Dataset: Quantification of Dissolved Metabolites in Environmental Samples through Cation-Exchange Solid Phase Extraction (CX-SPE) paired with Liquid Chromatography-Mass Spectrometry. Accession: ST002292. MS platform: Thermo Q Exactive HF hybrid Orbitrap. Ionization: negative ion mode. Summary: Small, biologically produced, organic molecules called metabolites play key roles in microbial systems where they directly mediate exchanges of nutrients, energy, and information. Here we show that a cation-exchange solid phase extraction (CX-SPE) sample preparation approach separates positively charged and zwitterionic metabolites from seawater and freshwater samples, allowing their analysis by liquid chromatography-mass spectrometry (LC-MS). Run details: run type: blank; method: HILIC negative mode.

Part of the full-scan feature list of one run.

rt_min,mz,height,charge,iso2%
10.28,61.027,6.6e4,-,-
10.28,537.213,4.2e4,-,-
10.29,417.976,4.1e4,-,-
10.32,212.016,6.5e4,-,-
10.32,203.031,4.2e4,-,-
10.34,157.086,4.8e4,-,-
10.39,246.016,1.1e5,-,-
10.39,167.053,1.1e5,-,-
10.39,95.984,4.9e4,-,-
10.40,61.998,7.7e4,-,-
10.42,142.040,4.4e4,-,-
10.43,212.134,6.2e4,-,-
10.45,119.946,5.9e4,-,-
10.47,61.004,4.8e4,-,-
10.48,223.003,7.2e4,-,-
10.48,181.071,6.6e4,-,-
10.50,135.067,1.2e5,-,-
10.50,151.062,5.8e4,-,-
10.50,88.987,5.5e4,-,-
10.50,94.004,5.0e4,-,-
10.50,155.045,4.0e4,-,-
10.51,61.996,3.2e5,-,-
10.53,61.027,7.5e4,-,-
10.53,157.011,6.5e4,-,-
10.54,165.040,3.4e5,-,-
10.58,78.973,5.3e4,-,-
10.59,108.019,1.2e5,-,-
10.59,160.062,5.8e4,-,-
10.59,188.093,4.7e4,-,-
10.61,122.035,2.1e5,-,-
10.61,90.009,1.7e5,-,-
10.61,154.061,8.1e4,-,-
10.61,119.060,7.5e4,-,-
10.61,115.029,4.1e4,-,-
10.64,114.935,1.4e5,-,-
10.64,215.010,4.4e4,-,-
10.67,61.116,1.3e5,-,-
10.67,212.019,6.5e4,-,-
10.67,224.093,4.9e4,-,-
10.67,199.073,4.8e4,-,-
10.67,203.056,4.6e4,-,-
10.67,120.045,4.5e4,-,-
10.70,179.034,5.3e4,-,-
10.70,146.054,5.1e4,-,-
10.72,167.053,7.0e4,-,-
10.72,128.034,6.0e4,-,-
10.73,155.009,6.3e4,-,-
10.73,156.056,5.9e4,-,-
10.73,142.040,5.4e4,-,-
10.75,212.134,6.4e4,-,-
10.75,135.044,6.4e4,-,-
10.77,377.983,7.6e4,-,-
10.80,115.075,1.3e5,-,-
10.80,312.012,1.2e5,-,-
10.80,61.027,6.7e4,-,-
10.80,94.963,4.7e4,-,-
10.81,141.000,1.4e5,-,-
10.81,116.024,1.0e5,-,-
10.81,228.089,6.3e4,-,-
10.81,178.062,5.1e4,-,-
10.81,230.105,5.0e4,-,-
10.81,88.039,4.6e4,-,-
10.85,99.044,1.8e5,-,-
10.89,146.965,1.4e5,-,-
10.91,61.116,1.7e5,-,-
10.96,74.961,4.7e4,-,-
10.97,207.992,2.0e5,-,-
10.97,114.935,1.2e5,-,-
10.97,61.003,6.5e4,-,-
10.99,114.004,1.9e5,-,-
10.99,184.020,5.4e4,-,-
11.01,229.018,1.7e5,-,-
11.02,212.131,6.4e4,-,-
11.02,334.897,6.4e4,-,-
11.04,148.112,6.3e4,-,-
11.05,114.935,1.2e5,-,-
11.05,199.007,5.0e4,-,-
11.07,61.027,5.3e4,-,-
11.07,200.986,4.8e4,-,-
11.07,110.071,4.2e4,-,-
11.08,204.913,6.0e4,-,-
11.08,310.878,4.3e4,-,-
11.08,417.976,4.1e4,-,-
11.10,61.116,1.6e5,-,-
11.21,76.003,7.8e4,-,-
11.21,61.027,5.8e4,-,-
11.21,113.023,4.4e4,-,-
11.23,167.053,5.5e4,-,-
11.25,110.035,3.0e5,-,-
11.25,138.066,2.3e5,-,-
11.25,172.062,1.4e5,-,-
11.25,141.000,1.3e5,-,-
11.25,134.071,1.3e5,-,-
11.25,140.046,9.1e4,-,-
11.25,104.024,9.0e4,-,-
11.25,162.078,8.3e4,-,-
11.25,94.004,6.8e4,-,-
11.25,120.019,6.6e4,-,-
11.25,92.032,5.3e4,-,-
11.25,180.077,4.8e4,-,-
